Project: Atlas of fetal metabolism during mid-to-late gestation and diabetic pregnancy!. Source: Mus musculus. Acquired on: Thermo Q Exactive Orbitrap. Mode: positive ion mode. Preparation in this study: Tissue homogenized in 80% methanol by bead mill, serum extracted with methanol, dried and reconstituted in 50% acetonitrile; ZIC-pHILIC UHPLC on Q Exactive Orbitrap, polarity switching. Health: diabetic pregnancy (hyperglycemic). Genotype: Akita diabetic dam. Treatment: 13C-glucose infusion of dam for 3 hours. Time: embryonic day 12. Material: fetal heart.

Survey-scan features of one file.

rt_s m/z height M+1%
1219 284.196 3.9e3 -
1219 284.294 3.9e3 -
1219 103.087 3.8e3 -
1223 128.953 1.2e5 -
1223 234.917 1.4e4 -
1223 274.935 6.1e3 -
1223 318.899 4.4e3 -
1227 164.930 2.5e4 -
1227 292.907 8.4e3 -
1227 328.909 6.4e3 -
1227 380.020 5.1e3 -
1230 143.039 1.1e5 -
1230 140.971 5.4e4 -
1230 212.011 3.6e4 -
1230 268.893 2.1e4 -
1230 343.894 5.5e3 -
1230 240.943 5.4e3 -
1230 171.088 5.0e3 -
1230 353.206 4.2e3 -
1230 138.055 3.9e3 -
1234 212.105 5.5e4 -
1234 280.911 9.1e3 -
1234 102.013 6.3e3 -
1237 212.015 2.9e4 -
1237 184.961 1.6e4 -
1237 250.933 1.3e4 -
1237 165.067 1.1e4 -
1237 362.897 9.8e3 -
1237 161.998 5.6e3 -
1237 180.101 5.4e3 -
1237 298.921 5.3e3 -
1237 244.940 5.3e3 -
1237 123.007 4.4e3 -
1237 181.122 4.2e3 -
1237 223.986 4.0e3 -
1237 234.089 4.0e3 -
1241 212.136 2.0e4 -
1241 200.950 8.8e3 -
1241 300.910 5.7e3 -
1241 536.163 4.1e3 -
